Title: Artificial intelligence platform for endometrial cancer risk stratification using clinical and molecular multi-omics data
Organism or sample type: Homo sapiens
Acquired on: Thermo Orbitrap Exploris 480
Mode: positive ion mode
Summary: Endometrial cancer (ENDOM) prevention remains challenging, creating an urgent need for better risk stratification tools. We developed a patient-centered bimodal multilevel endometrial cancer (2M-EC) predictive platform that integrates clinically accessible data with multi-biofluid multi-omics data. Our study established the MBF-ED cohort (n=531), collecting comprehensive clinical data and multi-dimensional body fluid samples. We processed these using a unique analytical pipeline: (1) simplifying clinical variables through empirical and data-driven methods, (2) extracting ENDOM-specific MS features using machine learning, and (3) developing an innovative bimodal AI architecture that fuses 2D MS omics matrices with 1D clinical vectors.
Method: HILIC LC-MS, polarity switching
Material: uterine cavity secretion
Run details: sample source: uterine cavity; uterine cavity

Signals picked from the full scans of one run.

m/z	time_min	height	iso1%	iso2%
939.503	8.74	4.2e5	-	-
375.224	8.75	8.9e5	-	-
851.264	8.76	1.3e6	32	14
828.089	8.78	4.6e6	87	-
827.922	8.78	3.0e6	150	-
993.505	8.78	3.0e6	17	-
993.706	8.78	2.9e6	-	-
993.305	8.78	2.4e6	35	-
993.906	8.78	2.4e6	-	-
709.935	8.78	2.1e6	-	-
710.221	8.78	2.0e6	-	-
710.078	8.78	1.8e6	-	-
994.108	8.78	1.5e6	-	-
709.791	8.78	1.5e6	-	-
827.755	8.78	1.3e6	-	-
710.364	8.78	1.1e6	-	-
997.900	8.78	7.6e5	-	-
998.102	8.78	7.1e5	-	-
998.303	8.78	6.7e5	-	-
709.648	8.78	4.8e5	-	-
998.503	8.78	4.2e5	-	-
988.114	8.79	8.5e5	-	-
823.929	8.79	7.0e5	-	-
987.911	8.79	6.9e5	-	-
988.515	8.79	6.1e5	-	-
706.226	8.79	5.2e5	-	-
823.595	8.80	9.8e5	-	-
988.313	8.80	7.9e5	-	-
823.428	8.80	6.9e5	142	-
706.082	8.80	5.6e5	-	-
830.755	8.80	5.1e5	122	-
705.939	8.80	4.9e5	-	-
830.920	8.80	4.5e5	63	-
996.703	8.80	4.0e5	-	-
288.254	8.82	1.8e6	18	-
310.201	8.82	6.8e5	-	-
328.212	8.83	6.6e5	20	-
242.642	8.88	1.7e6	29	-
484.277	8.88	8.1e5	33	-
133.097	8.90	1.1e6	-	-
116.071	8.91	3.3e6	7	-
1013.318	8.91	4.6e5	41	-
115.087	8.92	9.4e5	-	-
1071.459	8.96	9.7e5	-	-
1074.581	8.96	4.0e5	-	-
1071.709	8.98	1.0e6	-	-
952.519	8.98	8.2e5	91	-
366.139	8.98	6.4e5	-	-
857.568	8.99	8.1e5	25	-
1071.584	8.99	7.0e5	-	-
857.368	8.99	5.9e5	77	-
857.267	8.99	5.2e5	142	-
1071.958	8.99	4.6e5	-	-
177.087	9.00	1.8e6	7	-
235.093	9.00	1.7e6	-	-
857.167	9.00	4.9e5	140	-
293.098	9.00	4.8e5	-	-
1071.335	9.00	3.8e5	157	-
856.967	9.01	4.8e5	166	-
952.185	9.01	4.5e5	45	-
857.066	9.01	4.1e5	-	-
952.073	9.01	3.9e5	178	-
304.300	9.03	5.2e5	-	-
83.060	9.07	2.2e6	-	-
97.076	9.07	1.2e6	-	-
111.092	9.07	6.5e5	-	-
283.175	9.07	5.3e5	-	-
109.076	9.07	4.6e5	-	-
90.091	9.08	2.7e6	5	-
141.102	9.08	6.2e5	-	-
74.060	9.08	5.1e5	-	-
139.087	9.08	4.1e5	-	-
95.060	9.08	4.0e5	-	-
110.060	9.09	4.4e5	-	-
86.060	9.09	4.1e5	-	-
204.123	9.13	4.6e5	-	-
351.178	9.14	7.6e5	-	-
158.092	9.16	1.4e6	-	-
688.520	9.16	5.3e5	-	-
70.065	9.19	1.0e6	-	-
176.116	9.20	7.1e5	-	-
952.187	9.20	6.0e5	-	-
126.055	9.20	4.4e5	-	-
716.391	9.20	3.8e5	-	-
189.135	9.21	3.8e6	-	-
714.726	9.21	3.1e6	-	-
952.521	9.21	3.1e6	-	-
857.269	9.21	2.8e6	61	-
1071.211	9.21	1.2e6	26	-
714.977	9.21	1.2e6	-	-
129.102	9.21	8.2e5	-	-
1074.708	9.21	7.9e5	-	-
252.163	9.21	5.2e5	-	-
957.627	9.21	3.8e5	-	-
779.609	9.22	3.8e6	-	-
779.518	9.22	3.5e6	-	-
857.469	9.22	3.5e6	-	-
779.700	9.22	3.3e6	-	-
857.369	9.22	3.1e6	-	-
779.427	9.22	3.0e6	-	-
